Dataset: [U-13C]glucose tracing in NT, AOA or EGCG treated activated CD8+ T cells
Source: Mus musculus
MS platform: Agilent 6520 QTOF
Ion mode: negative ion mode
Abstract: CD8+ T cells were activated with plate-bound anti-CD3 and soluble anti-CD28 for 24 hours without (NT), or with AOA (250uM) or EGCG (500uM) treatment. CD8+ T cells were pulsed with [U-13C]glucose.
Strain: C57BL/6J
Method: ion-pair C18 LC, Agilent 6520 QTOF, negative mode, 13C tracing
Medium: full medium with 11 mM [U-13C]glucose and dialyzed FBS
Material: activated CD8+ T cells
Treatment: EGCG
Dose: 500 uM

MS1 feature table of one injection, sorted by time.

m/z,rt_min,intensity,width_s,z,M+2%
631.761,6.42,3.1e3,3,-,-
822.691,6.42,3.1e3,6,-,-
702.733,6.42,2.7e3,4,-,-
1024.613,6.42,2.5e3,3,-,-
833.683,6.42,2.1e3,3,-,-
593.849,6.42,1.7e3,2,-,-
664.815,6.42,1.7e3,2,-,-
735.786,6.42,1.6e3,2,-,-
615.829,6.42,1.5e3,4,-,-
817.746,6.42,1.4e3,1,-,-
757.771,6.42,1.2e3,5,-,-
560.789,6.42,4.4e3,3,-,-
800.708,6.42,4.3e3,5,-,-
691.741,6.42,3.5e3,4,-,-
379.145,6.42,3.3e3,2,-,-
751.720,6.42,3.0e3,3,-,-
811.701,6.42,2.7e3,3,-,-
582.854,6.42,1.4e3,3,-,-
1144.576,6.42,1.3e3,2,-,-
378.146,6.42,1.3e3,2,-,-
1084.596,6.42,1.1e3,4,-,-
789.718,6.42,3.7e3,2,-,-
1002.630,6.42,3.6e3,2,-,-
238.911,6.42,3.1e3,5,-,-
931.659,6.42,2.4e3,2,-,-
871.681,6.42,2.4e3,2,-,-
953.641,6.42,2.2e3,2,-,-
893.662,6.42,2.0e3,3,-,-
1013.622,6.42,1.8e3,2,-,-
604.839,6.42,1.8e3,4,-,-
340.859,6.42,1.8e3,7,-,-
1051.619,6.42,1.7e3,2,-,-
1062.612,6.42,1.4e3,2,-,-
900.677,6.42,1.3e3,2,-,-
1073.601,6.42,1.3e3,2,-,-
724.797,6.42,1.3e3,3,-,-
669.758,6.43,4.5e3,2,-,-
980.648,6.43,4.0e3,2,-,-
729.737,6.43,3.8e3,2,-,-
909.677,6.43,2.7e3,2,-,-
920.668,6.43,2.5e3,2,-,-
1122.587,6.43,2.3e3,1,-,-
1029.638,6.43,2.3e3,2,-,-
991.639,6.43,2.2e3,2,-,-
1040.626,6.43,1.9e3,2,-,-
998.652,6.43,1.5e3,1,-,-
893.349,6.43,1.5e3,1,-,-
926.005,6.43,1.4e3,1,-,-
846.031,6.43,1.3e3,1,-,-
886.022,6.43,1.3e3,1,-,-
827.714,6.43,4.4e3,2,-,-
778.726,6.43,4.1e3,2,-,-
898.684,6.43,3.3e3,2,-,-
1078.624,6.43,3.0e3,2,-,-
849.697,6.43,3.0e3,2,1,-
1018.644,6.43,2.8e3,2,1,-
969.657,6.43,2.7e3,2,-,-
467.837,6.43,2.3e3,4,-,-
1100.610,6.43,2.2e3,2,-,-
222.049,6.43,2.0e3,2,-,-
1089.617,6.43,1.8e3,2,-,-
1138.602,6.43,1.7e3,2,-,-
1198.585,6.43,1.6e3,2,-,-
983.996,6.43,1.6e3,2,-,-
1220.569,6.43,1.5e3,2,-,-
1005.975,6.43,1.5e3,1,-,-
918.682,6.43,1.4e3,2,-,-
1111.598,6.43,1.4e3,2,-,-
933.335,6.43,1.3e3,2,-,-
853.363,6.43,1.3e3,1,-,-
806.044,6.43,1.2e3,1,-,-
831.378,6.43,1.2e3,1,-,-
1160.590,6.43,1.2e3,2,-,-
1149.597,6.43,1.2e3,3,-,-
887.696,6.44,4.1e3,2,-,-
1007.653,6.44,3.7e3,2,-,-
947.674,6.44,3.4e3,3,-,-
1067.635,6.44,2.8e3,3,-,-
1116.619,6.44,2.5e3,3,-,-
1127.611,6.44,2.0e3,2,-,-
864.037,6.44,1.8e3,1,-,-
856.711,6.44,1.7e3,2,-,-
911.349,6.44,1.6e3,2,-,-
1063.969,6.44,1.5e3,2,-,-
944.012,6.44,1.5e3,1,-,-
1096.624,6.44,1.4e3,3,-,-
896.696,6.44,1.4e3,2,-,-
1023.978,6.44,1.4e3,2,-,-
1143.941,6.44,1.4e3,1,-,-
991.321,6.44,1.4e3,2,-,-
878.692,6.44,1.3e3,3,-,-
824.049,6.44,1.3e3,1,-,-
1183.926,6.44,1.3e3,1,-,-
871.362,6.44,1.3e3,2,-,-
1038.636,6.44,1.2e3,2,-,-
1031.312,6.44,1.2e3,2,-,-
458.850,6.44,1.1e3,2,-,-
1318.547,6.44,1.1e3,2,-,-
1176.597,6.44,3.2e3,2,-,-
1089.299,6.44,2.5e3,1,-,-
969.340,6.44,2.1e3,2,-,-
1209.256,6.44,1.9e3,2,-,-
1296.558,6.44,1.8e3,2,-,-
929.357,6.44,1.8e3,2,-,-
1049.314,6.44,1.7e3,2,-,-
889.367,6.44,1.7e3,2,-,-
1129.282,6.44,1.7e3,2,-,-
904.020,6.44,1.7e3,3,-,-
1225.589,6.44,1.6e3,2,-,-
1169.273,6.44,1.5e3,2,-,-
1289.229,6.44,1.4e3,2,-,-
1369.209,6.44,1.3e3,1,-,-
849.381,6.44,1.3e3,2,-,-
948.027,6.44,1.2e3,1,-,-
1136.612,6.44,1.2e3,2,-,-
1256.572,6.44,1.1e3,2,-,-
1416.523,6.44,1.1e3,1,-,-
1263.897,6.44,1.1e3,1,-,-
1105.629,6.44,4.0e3,2,-,-
994.672,6.44,4.0e3,1,-,-
954.686,6.44,3.5e3,2,-,-
1114.630,6.44,3.2e3,2,-,-
1002.001,6.44,2.6e3,2,-,-
1081.975,6.44,2.4e3,2,-,-
882.042,6.44,2.4e3,2,-,-
1165.610,6.44,2.3e3,2,1,-
1041.984,6.44,2.2e3,2,-,-
1121.959,6.44,2.2e3,2,-,-
1161.946,6.44,2.0e3,2,-,-
1201.929,6.44,1.9e3,2,-,-
1347.218,6.44,1.8e3,1,-,-
1241.919,6.44,1.7e3,2,-,-
1281.901,6.44,1.7e3,2,-,-
1321.895,6.44,1.5e3,2,-,-
1249.245,6.44,1.5e3,2,-,-
698.766,6.44,1.5e3,4,-,-
1361.869,6.44,1.5e3,1,-,-
1401.862,6.44,1.2e3,1,-,-
1329.210,6.44,1.2e3,2,-,-
1027.987,6.44,1.1e3,2,-,-
947.360,6.45,3.9e3,1,-,-
291.065,6.45,3.8e3,2,-,-
1027.331,6.45,3.8e3,1,-,-
196.950,6.45,3.7e3,2,-,-
1023.668,6.45,3.7e3,2,-,-
1067.318,6.45,3.7e3,1,-,-
892.718,6.45,3.6e3,2,-,-
987.343,6.45,3.5e3,1,-,-
1274.575,6.45,3.4e3,1,-,-
907.372,6.45,3.3e3,1,-,-
1083.647,6.45,3.3e3,2,-,-
1074.645,6.45,3.2e3,1,-,-
1017.972,6.45,3.0e3,2,1,-
1107.299,6.45,2.9e3,1,-,-
922.028,6.45,2.8e3,2,-,-
874.712,6.45,2.7e3,1,-,-
962.012,6.45,2.6e3,2,-,-
1143.627,6.45,2.6e3,1,1,-
1147.289,6.45,2.5e3,1,-,-
1020.002,6.45,2.5e3,1,-,-
980.018,6.45,2.4e3,1,-,-
652.797,6.45,2.4e3,2,-,-
1194.605,6.45,2.4e3,1,-,-
940.030,6.45,2.3e3,2,-,-
867.384,6.45,2.2e3,1,-,-
1187.276,6.45,2.2e3,1,-,-
1234.588,6.45,2.1e3,1,-,-
1059.988,6.45,2.1e3,1,-,-
1132.631,6.45,2.1e3,1,-,-
1214.597,6.45,2.0e3,2,-,-
1227.261,6.45,2.0e3,1,-,-
1203.604,6.45,2.0e3,1,-,-
1009.326,6.45,1.9e3,2,-,-
178.939,6.45,1.8e3,2,-,-
1307.235,6.45,1.8e3,1,-,-
1139.959,6.45,1.8e3,1,-,-
1354.545,6.45,1.7e3,1,-,-
436.868,6.45,1.7e3,2,-,-
772.757,6.45,1.7e3,2,-,-
1314.562,6.45,1.6e3,1,-,-
1219.935,6.45,1.6e3,1,-,-
1263.583,6.45,1.5e3,1,-,-
1267.244,6.45,1.4e3,1,-,-
338.891,6.45,1.3e3,5,-,-
972.689,6.45,1.3e3,1,-,-
1387.203,6.45,1.2e3,1,-,-
1434.514,6.45,1.2e3,1,-,-
676.784,6.45,1.2e3,2,-,-
1092.644,6.45,1.2e3,1,-,-
1334.550,6.45,1.1e3,1,-,-
1192.613,6.45,1.1e3,1,-,-
112.023,6.45,3.6e3,2,-,-
1012.674,6.45,3.2e3,1,-,-
1394.533,6.45,2.2e3,1,-,-
900.045,6.45,2.1e3,1,-,-
1099.974,6.45,1.9e3,1,-,-
832.735,6.45,1.8e3,2,-,-
316.909,6.45,1.8e3,2,-,-
1179.951,6.45,1.8e3,1,-,-
952.693,6.45,1.6e3,2,-,-
